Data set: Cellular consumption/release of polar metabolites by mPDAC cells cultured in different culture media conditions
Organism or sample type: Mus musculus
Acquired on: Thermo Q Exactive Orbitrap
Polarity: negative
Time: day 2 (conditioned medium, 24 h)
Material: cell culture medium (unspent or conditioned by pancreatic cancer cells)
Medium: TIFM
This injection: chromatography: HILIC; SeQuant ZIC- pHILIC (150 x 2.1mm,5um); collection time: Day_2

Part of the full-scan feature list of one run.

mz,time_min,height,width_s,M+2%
320.557,11.45,3.3e4,18,-
287.174,11.45,3.2e4,17,-
197.527,11.45,3.0e4,16,-
130.846,11.45,3.0e4,8,-
115.921,11.45,3.0e4,6,-
117.436,11.45,3.0e4,14,-
90.030,11.45,2.9e4,12,-
99.418,11.45,2.9e4,12,-
74.843,11.45,2.9e4,10,-
237.872,11.45,2.7e4,19,-
85.189,11.45,2.7e4,12,-
75.796,11.45,2.2e4,11,-
98.808,11.45,2.2e4,18,-
238.979,11.47,1.2e5,14,-
159.491,11.47,1.1e5,14,-
137.013,11.47,5.2e4,13,-
454.842,11.47,5.1e4,18,-
244.966,11.47,4.1e4,85,-
104.413,11.47,4.0e4,11,-
386.972,11.47,3.9e4,6,-
85.185,11.47,3.7e4,14,-
128.692,11.47,3.6e4,11,-
256.744,11.47,3.6e4,13,-
184.704,11.47,3.4e4,16,-
162.539,11.47,3.1e4,8,-
97.521,11.47,3.0e4,10,-
211.732,11.47,2.7e4,22,-
303.015,11.47,2.5e4,10,-
74.204,11.47,2.4e4,19,-
357.002,11.49,2.5e5,20,-
133.039,11.49,1.5e5,7,-
423.940,11.49,1.3e5,10,-
132.993,11.49,1.2e5,6,-
315.960,11.49,8.1e4,16,-
334.966,11.49,6.7e4,8,-
753.675,11.49,6.1e4,13,-
271.051,11.49,6.0e4,10,-
393.047,11.49,5.0e4,12,-
188.420,11.49,4.5e4,7,-
125.901,11.49,3.3e4,23,-
192.244,11.49,3.3e4,17,-
116.027,11.49,3.2e4,7,-
85.183,11.49,2.6e4,20,-
301.900,11.49,2.5e4,10,-
72.391,11.49,2.3e4,7,-
113.813,11.49,2.0e4,10,-
133.025,11.51,1.3e5,14,-
296.059,11.51,7.0e4,12,-
325.080,11.51,5.6e4,8,-
312.985,11.51,3.6e4,17,-
378.890,11.51,3.2e4,13,-
97.989,11.51,3.0e4,14,-
128.692,11.51,2.1e4,24,-
387.013,11.53,1.5e5,11,-
320.070,11.53,9.4e4,12,-
161.047,11.53,9.3e4,19,-
394.849,11.53,9.3e4,17,-
137.034,11.53,9.0e4,10,-
356.864,11.53,3.1e4,17,-
456.850,11.53,2.9e4,18,-
299.017,11.55,6.2e4,13,-
205.054,11.55,4.4e4,6,-
320.970,11.55,4.1e4,16,-
81.553,11.55,2.2e4,5,-
367.108,11.55,2.2e4,6,-
308.971,11.57,2.0e5,19,-
272.949,11.57,1.6e5,22,-
394.935,11.57,8.2e4,15,-
285.021,11.57,6.6e4,13,-
96.961,11.57,5.9e4,4,-
396.995,11.57,4.8e4,10,-
129.057,11.57,3.7e4,46,-
238.912,11.57,3.0e4,28,-
198.919,11.57,2.5e4,12,-
254.938,11.57,2.5e4,16,-
534.809,11.57,2.4e4,8,-
181.046,11.57,2.3e4,13,-
145.052,11.57,2.3e4,8,-
183.056,11.59,5.2e4,12,-
150.080,11.59,2.8e4,36,-
668.481,11.59,2.5e4,10,-
201.040,11.59,2.3e4,6,-
282.036,11.59,2.2e4,16,-
236.905,11.61,1.4e5,17,-
283.032,11.61,7.0e4,16,-
362.999,11.61,4.9e4,12,-
94.978,11.61,4.3e4,14,-
296.872,11.61,3.5e4,15,-
368.915,11.61,3.3e4,13,-
360.014,11.61,3.0e4,10,-
334.990,11.61,2.7e4,7,-
144.031,11.61,2.3e4,42,-
355.013,11.63,9.8e4,15,-
361.010,11.63,8.8e4,12,-
336.890,11.63,6.3e4,18,-
96.974,11.63,4.1e4,12,-
412.860,11.63,4.0e4,13,-
428.881,11.63,3.3e4,10,-
222.064,11.63,2.6e4,7,-
272.926,11.65,2.1e5,19,-
332.893,11.65,1.9e5,15,-
350.904,11.65,1.8e5,16,-
410.871,11.65,9.6e4,15,-
392.860,11.65,8.4e4,13,-
255.915,11.65,7.3e4,17,-
256.912,11.65,5.2e4,19,-
316.879,11.65,3.4e4,16,-
412.028,11.65,2.9e4,15,-
76.032,11.65,2.5e4,12,-
260.894,11.65,2.3e4,19,-
463.807,11.65,2.2e4,11,-
396.857,11.65,2.1e4,7,-
478.849,11.65,2.0e4,11,-
374.850,11.67,6.8e4,17,-
158.945,11.67,6.3e4,65,-
276.897,11.67,3.5e4,13,-
240.550,11.67,3.4e4,18,-
108.030,11.67,2.6e4,27,-
488.849,11.67,2.4e4,11,-
338.890,11.67,2.0e4,23,-
310.996,11.67,2.0e4,17,-
358.890,11.69,3.5e4,17,-
256.919,11.69,3.5e4,16,-
470.838,11.69,3.3e4,8,-
174.940,11.69,2.7e4,18,-
121.031,11.69,2.3e4,62,-
580.103,11.71,6.9e4,12,-
315.882,11.71,5.1e4,15,-
486.860,11.71,4.8e4,15,-
317.985,11.71,2.4e4,17,-
113.025,11.71,2.4e4,65,-
143.073,11.71,2.1e4,32,-
96.978,11.73,1.3e5,39,-
313.971,11.73,1.1e5,27,-
384.960,11.73,8.9e4,19,-
96.961,11.73,7.4e4,12,-
176.945,11.73,6.0e4,36,-
274.874,11.73,5.8e4,24,-
294.883,11.73,3.9e4,23,-
470.923,11.73,2.8e4,22,-
176.953,11.73,2.8e4,21,-
240.007,11.73,2.4e4,35,-
334.982,11.73,2.4e4,6,-
372.861,11.73,2.2e4,16,-
152.988,11.75,2.3e5,13,-
392.946,11.75,1.3e5,27,-
482.106,11.75,1.2e5,18,-
390.872,11.75,8.1e4,18,-
136.025,11.75,7.8e4,8,-
313.893,11.75,5.4e4,24,-
254.930,11.75,4.4e4,17,-
391.949,11.75,3.7e4,19,-
151.027,11.75,3.2e4,52,-
335.104,11.75,2.5e4,16,-
163.026,11.75,2.4e4,46,-
505.870,11.75,2.2e4,34,-
434.879,11.75,2.2e4,38,-
147.050,11.75,2.1e4,16,-
408.882,11.77,1.9e5,19,-
306.982,11.77,1.0e5,25,-
175.948,11.77,9.3e4,24,-
356.901,11.77,6.8e4,18,-
342.932,11.77,4.9e4,15,-
410.957,11.77,3.7e4,21,-
159.491,11.77,3.5e4,8,-
260.912,11.77,2.6e4,24,-
319.010,11.77,2.0e4,6,-
78.960,11.79,1.9e5,15,-
318.981,11.79,6.4e4,25,-
235.915,11.79,5.3e4,11,-
199.474,11.79,2.5e4,15,-
238.987,11.79,2.1e4,27,-
253.926,11.81,1.6e5,23,-
254.923,11.81,1.1e5,38,-
504.871,11.81,6.8e4,16,-
271.937,11.81,4.8e4,17,-
94.994,11.81,4.1e4,24,-
195.073,11.81,3.7e4,12,-
103.016,11.81,2.1e4,59,-
133.993,11.81,2.0e4,11,-
235.994,11.83,1.2e5,31,-
265.975,11.83,6.3e4,21,-
332.979,11.83,3.8e4,35,-
409.882,11.83,3.8e4,18,-
316.965,11.83,3.0e4,27,-
94.972,11.83,2.4e4,56,-
662.400,11.83,2.4e4,13,-
272.934,11.83,2.1e4,19,-
96.978,11.85,1.4e5,5,-
241.003,11.85,7.0e4,24,-
329.142,11.85,5.3e4,11,-
278.923,11.85,3.8e4,33,-
147.041,11.85,2.3e4,11,-
116.961,11.85,2.2e4,18,-
256.238,11.85,2.0e4,18,-
184.978,11.87,2.9e4,16,-
143.109,11.87,2.5e4,30,-
334.962,11.89,2.4e4,7,-
462.937,11.89,2.1e4,15,-
76.971,11.91,1.4e5,12,-
